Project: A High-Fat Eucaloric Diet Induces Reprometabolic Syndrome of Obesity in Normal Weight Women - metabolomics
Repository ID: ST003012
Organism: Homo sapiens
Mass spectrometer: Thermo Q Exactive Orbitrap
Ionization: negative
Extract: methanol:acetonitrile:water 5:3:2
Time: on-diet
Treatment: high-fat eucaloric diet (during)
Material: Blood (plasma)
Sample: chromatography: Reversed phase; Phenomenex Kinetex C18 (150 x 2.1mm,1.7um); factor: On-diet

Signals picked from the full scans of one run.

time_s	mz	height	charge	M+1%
123	153.091	2.1e5	-	-
123	191.107	1.2e5	-	-
123	112.050	5.8e4	-	-
124	437.291	1.2e5	-	-
124	451.307	9.9e4	-	-
124	179.071	7.4e4	-	-
124	281.176	4.6e4	-	-
124	233.155	3.9e4	-	-
124	421.263	1.3e5	-	-
124	299.187	6.9e4	-	-
124	431.247	5.4e4	-	-
124	636.350	4.1e4	-	-
124	503.109	2.5e5	1	36
124	876.577	2.4e5	1	54
124	285.066	2.1e5	-	-
124	311.118	1.4e5	-	-
124	826.562	8.6e4	-	-
124	291.162	7.9e4	-	-
124	507.158	7.1e4	-	-
124	626.347	6.6e4	-	-
124	422.258	4.7e4	-	-
124	277.185	4.3e4	-	-
124	464.315	4.0e4	-	-
124	111.044	3.5e4	-	-
125	566.347	2.8e5	1	34
125	224.027	2.2e5	-	-
125	431.177	1.9e5	1	27
125	91.021	1.1e5	-	-
125	612.332	8.3e4	-	-
125	248.961	7.2e4	-	-
125	272.187	6.7e4	-	-
125	319.195	5.5e4	-	-
125	919.551	4.3e4	-	-
125	295.228	4.2e4	-	-
125	119.034	4.1e5	-	-
125	286.203	1.7e5	-	-
125	226.181	8.1e4	-	-
125	271.192	1.4e5	-	-
125	215.010	7.4e4	-	-
125	134.046	4.8e4	-	-
126	371.139	3.2e5	-	-
126	580.363	3.0e5	1	31
126	802.561	2.0e5	-	-
126	538.316	8.8e4	-	-
126	164.950	8.4e4	-	-
126	918.548	7.8e4	-	-
126	94.509	7.4e4	-	-
126	828.576	7.1e4	-	-
126	552.331	6.9e4	-	-
126	262.976	6.3e4	-	-
126	804.574	6.2e4	-	-
126	505.106	5.6e4	-	-
126	506.325	5.1e4	-	-
126	389.238	5.1e4	-	-
126	878.583	4.8e4	-	-
126	144.056	3.9e5	-	-
126	215.165	3.7e5	-	-
126	146.071	3.5e5	-	-
126	282.208	3.1e5	-	-
126	189.078	2.6e5	-	-
126	156.056	1.5e5	-	-
126	216.089	1.4e5	-	-
126	277.145	1.3e5	-	-
126	357.247	1.2e5	-	-
126	183.067	1.2e5	-	-
126	407.284	1.2e5	-	-
126	421.149	1.1e5	-	-
126	365.183	1.1e5	-	-
126	435.279	9.1e4	-	-
126	174.066	8.1e4	-	-
126	203.093	8.0e4	-	-
126	237.089	7.2e4	-	-
126	228.089	6.5e4	-	-
126	359.120	6.0e4	-	-
126	359.245	4.4e4	-	-
126	167.107	2.4e5	-	-
126	155.107	1.0e5	-	-
126	319.177	5.8e4	-	-
126	300.102	4.8e4	-	-
127	283.192	2.2e5	-	-
127	379.199	6.5e4	-	-
127	359.263	2.1e5	1	26
127	283.211	5.4e4	-	-
127	162.078	9.3e4	-	-
127	214.073	9.1e4	-	-
127	155.035	8.8e4	-	-
127	176.082	7.7e4	-	-
127	201.089	7.6e4	-	-
127	333.210	7.0e4	-	-
127	375.258	6.3e4	-	-
127	151.070	6.0e4	-	-
127	436.283	5.5e4	-	-
127	207.139	4.2e4	-	-
128	131.035	3.9e5	-	-
128	161.082	2.9e5	-	-
128	177.077	2.9e5	-	-
128	198.078	2.5e5	-	-
128	172.062	2.0e5	-	-
128	185.083	1.8e5	-	-
128	169.051	9.5e4	-	-
128	219.103	6.1e4	-	-
128	403.253	3.7e5	1	26
128	417.268	3.5e5	1	27
128	468.191	3.3e5	1	29
128	108.055	3.1e5	-	-
128	81.044	1.9e5	-	-
128	433.152	1.7e5	-	-
128	205.123	1.7e5	-	-
128	420.287	1.4e5	-	-
128	448.174	1.3e5	-	-
128	339.236	9.2e4	-	-
128	353.184	8.1e4	-	-
128	497.168	8.1e4	-	-
128	372.140	7.2e4	-	-
128	367.199	7.0e4	-	-
128	249.149	5.7e4	-	-
128	501.111	5.6e4	-	-
128	230.184	4.9e4	-	-
128	277.184	4.0e4	-	-
128	890.593	2.9e5	-	-
128	419.152	2.8e5	1	24
128	309.208	2.1e5	-	-
128	778.562	1.4e5	-	-
128	817.581	1.1e5	-	-
128	792.580	1.1e5	-	-
128	102.955	9.9e4	-	-
128	371.066	9.3e4	-	-
128	327.218	8.9e4	-	-
128	96.066	7.2e4	-	-
129	459.203	3.6e5	1	33
129	211.134	3.1e5	-	-
129	72.992	5.3e4	-	-
129	213.149	4.0e5	-	-
129	425.131	9.8e4	-	-
129	367.171	7.1e4	-	-
129	329.234	5.9e4	-	-
129	434.154	4.1e4	-	-
129	229.181	2.9e5	-	-
129	816.578	2.3e5	-	-
129	490.149	2.0e5	-	-
129	447.171	1.5e5	-	-
129	491.144	1.1e5	-	-
129	467.252	9.3e4	-	-
129	481.266	9.3e4	-	-
129	793.582	5.6e4	-	-
129	361.242	4.6e4	-	-
130	285.207	3.3e5	1	18
130	225.111	1.3e5	-	-
130	463.329	1.0e5	-	-
130	487.420	9.8e4	-	-
130	749.533	5.7e4	-	-
130	297.207	5.7e4	-	-
130	728.552	5.1e4	-	-
130	160.934	3.7e4	-	-
130	371.244	9.5e4	-	-
131	431.178	1.6e5	-	-
131	505.160	9.8e4	-	-
131	428.874	8.8e4	-	-
131	343.268	7.3e4	-	-
131	474.388	4.4e4	-	-
131	307.203	4.2e4	-	-
131	373.279	3.9e4	-	-
131	91.021	2.1e5	-	-
131	413.166	2.0e5	-	-
131	200.057	6.2e4	-	-
131	450.297	6.2e4	-	-
131	127.014	3.8e4	-	-
131	225.149	1.3e5	-	-
132	91.021	3.9e5	-	-
132	359.084	1.1e5	-	-
132	146.046	7.2e4	-	-
132	179.093	6.3e4	-	-
132	381.196	5.1e4	-	-
132	297.047	2.1e5	-	-
132	891.596	1.6e5	-	-
132	253.181	1.4e5	-	-
132	427.182	1.3e5	-	-
132	421.300	1.1e5	-	-
132	840.577	9.5e4	-	-
132	389.258	8.6e4	-	-
132	411.385	8.0e4	-	-
132	818.591	7.3e4	-	-
132	740.525	5.2e4	-	-
132	85.173	4.6e4	-	-
132	842.592	7.9e4	-	-
132	347.263	5.1e4	-	-
132	701.533	4.9e4	-	-
133	431.318	6.2e4	-	-
133	126.030	4.7e4	-	-
133	257.176	4.0e5	-	-
133	405.305	3.5e5	-	-
133	426.188	3.4e5	-	-
133	255.197	1.8e5	-	-
133	315.254	1.3e5	-	-
133	653.359	9.0e4	-	-
133	535.409	6.7e4	-	-
133	389.331	6.6e4	-	-
133	375.319	6.3e4	-	-
133	345.283	5.3e4	-	-
134	241.181	4.0e5	1	14
134	203.057	6.0e4	-	-
134	139.061	5.9e4	-	-
134	141.066	5.8e4	-	-
134	453.323	1.7e5	-	-
134	392.292	1.1e5	-	-
134	299.223	9.6e4	-	-
134	587.239	6.2e4	-	-
134	84.020	5.4e4	-	-
134	253.142	8.1e4	-	-
135	501.435	1.6e5	-	-
135	239.126	1.3e5	-	-
135	477.344	1.3e5	-	-
135	365.343	8.5e4	-	-
135	579.412	7.7e4	-	-
135	226.084	6.9e4	-	-
135	174.086	5.3e4	-	-
135	176.046	5.1e4	-	-
135	449.295	1.9e5	-	-
135	221.154	1.3e5	-	-
135	390.278	9.5e4	-	-
135	267.197	9.0e4	-	-
135	481.354	8.6e4	-	-
135	87.839	8.3e4	-	-
135	339.327	8.2e4	-	-
135	617.483	6.8e4	-	-
135	728.552	5.2e4	-	-
135	237.150	1.9e5	-	-
135	293.213	1.2e5	-	-
135	124.058	6.9e4	-	-
135	892.599	5.6e4	-	-
135	743.544	5.4e4	-	-
136	867.588	6.4e4	-	-
136	594.376	6.1e4	-	-
136	724.530	5.7e4	-	-
136	612.385	5.4e4	-	-
136	406.308	7.6e4	-	-
136	795.575	7.6e4	-	-
136	253.181	7.9e4	-	-
136	340.204	5.2e4	-	-
136	115.919	4.9e4	-	-
136	474.389	3.9e4	-	-
137	271.228	4.0e5	1	17
137	307.194	2.1e5	-	-
137	353.209	1.4e5	-	-
137	611.405	1.4e5	-	-
137	363.255	9.7e4	-	-
137	177.164	6.4e4	-	-
137	325.239	5.6e4	-	-
137	347.262	5.5e4	-	-
137	831.676	4.9e4	-	-
137	307.202	4.8e4	-	-
137	243.197	2.4e5	-	-
137	341.174	1.8e5	-	-
137	431.318	1.1e5	-	-
137	129.975	7.2e4	-	-
137	343.171	7.0e4	-	-
137	481.303	5.1e4	-	-
137	146.965	4.8e4	-	-
137	160.934	4.7e4	-	-
137	392.284	4.4e4	-	-
137	366.268	3.9e4	-	-
137	521.389	8.9e4	-	-
137	116.931	5.8e4	-	-
137	213.186	4.4e4	-	-
138	233.155	3.6e5	-	-
138	367.225	9.9e4	-	-
138	779.566	4.9e4	-	-
138	112.987	4.2e4	-	-
138	429.301	9.1e4	-	-
138	409.262	8.7e4	-	-
138	149.008	1.5e5	-	-
138	531.249	1.0e5	-	-
138	751.548	9.1e4	1	58
138	467.321	6.5e4	-	-
138	375.319	6.2e4	-	-
138	479.338	4.7e4	-	-
138	701.535	4.7e4	-	-
138	97.328	4.5e4	-	-
138	528.256	4.3e4	-	-
139	166.040	2.8e5	-	-
139	106.043	2.5e5	-	-
139	387.097	1.2e5	-	-
139	433.103	1.0e5	-	-
139	84.019	7.2e4	-	-
139	614.359	6.2e4	-	-
139	127.014	5.1e4	-	-
139	157.061	4.7e4	-	-
139	314.242	9.2e4	-	-
140	298.247	8.8e4	-	-
140	149.082	3.3e5	-	-
140	191.093	3.0e5	-	-
140	122.071	3.0e5	-	-
140	164.082	2.9e5	-	-
140	135.055	2.8e5	-	-
140	266.116	2.7e5	-	-
140	215.105	2.6e5	-	-
140	187.098	2.6e5	-	-
140	214.109	2.5e5	-	-
140	112.050	2.3e5	-	-
140	241.121	2.2e5	-	-
140	175.098	2.1e5	-	-
140	223.074	1.9e5	-	-
140	110.071	1.9e5	-	-
140	154.061	1.6e5	-	-
140	160.087	1.6e5	-	-
140	163.098	1.5e5	-	-
140	137.082	1.2e5	-	-
140	137.054	1.2e5	-	-
140	137.071	1.1e5	-	-
140	238.110	1.1e5	-	-
140	148.087	1.0e5	-	-
140	162.086	1.0e5	-	-
140	168.077	9.9e4	-	-
140	221.104	8.2e4	-	-
140	296.127	7.8e4	-	-
140	213.097	7.5e4	-	-
140	174.041	6.7e4	-	-
141	251.105	2.2e5	-	-
141	180.077	1.9e5	-	-
141	202.109	1.9e5	-	-
141	443.281	1.8e5	-	-
141	176.082	1.6e5	-	-
141	278.116	1.5e5	-	-
141	226.092	8.9e4	-	-
141	190.109	8.9e4	-	-
141	234.100	5.1e4	-	-
141	363.255	7.5e4	-	-
141	135.944	5.4e4	-	-
141	468.235	8.9e4	-	-
141	339.254	8.2e4	-	-
141	785.671	7.4e4	-	-
141	85.028	5.0e4	-	-
142	215.009	7.3e4	-	-
142	536.381	7.1e4	-	-
142	688.582	6.8e4	-	-
142	702.598	6.6e4	-	-
142	106.044	8.8e4	-	-
142	793.550	6.4e4	-	-
142	156.990	6.5e4	-	-
142	489.359	6.3e4	-	-
142	157.086	6.3e4	-	-
142	164.057	6.1e4	-	-
142	116.931	6.1e4	-	-
143	467.233	3.0e5	-	-
143	470.286	2.0e5	-	-
143	257.212	1.6e5	-	-
143	535.274	1.4e5	-	-
143	169.061	9.3e4	-	-
143	124.058	8.3e4	-	-
143	192.088	7.9e4	-	-
143	126.030	6.6e4	-	-
143	481.303	6.6e4	-	-
143	528.256	6.5e4	-	-
143	112.998	6.1e4	-	-
143	162.030	5.9e4	-	-
143	258.100	5.4e4	-	-
143	582.378	5.0e4	-	-
143	295.228	2.1e5	-	-
143	216.853	6.3e4	-	-
144	249.186	3.5e5	-	-
144	607.444	2.4e5	-	-
144	481.354	9.2e4	-	-
144	116.931	6.9e4	-	-
144	467.321	6.5e4	-	-
144	461.328	5.9e4	-	-
144	472.260	5.7e4	-	-
145	529.466	3.0e5	-	-
145	236.094	6.7e4	-	-
145	284.127	6.3e4	-	-
145	275.202	9.2e4	-	-
145	299.259	2.4e5	-	-
145	527.254	1.6e5	-	-
145	298.247	9.1e4	-	-
146	106.036	3.1e5	-	-
146	164.057	8.4e4	-	-
146	141.029	7.7e4	-	-
146	139.069	7.1e4	-	-
146	258.100	5.9e4	-	-
146	111.055	2.2e5	-	-
146	77.013	9.0e4	-	-
146	174.041	6.9e4	-	-
146	178.081	6.6e4	-	-
146	545.210	5.5e4	-	-
147	525.201	3.4e5	-	-
147	299.202	2.4e5	-	-
147	779.518	2.0e5	1	63
147	555.482	1.4e5	-	-
147	463.344	1.3e5	-	-
147	456.270	1.3e5	-	-
147	521.259	1.2e5	-	-
147	545.264	9.7e4	-	-
147	633.459	8.9e4	-	-
147	688.581	7.8e4	-	-
147	143.070	7.0e4	-	-
147	409.262	1.1e5	-	-
147	149.071	6.2e4	-	-
147	392.320	5.4e4	-	-
148	223.028	1.3e5	-	-
148	417.303	6.3e4	-	-
148	389.258	1.2e5	-	-
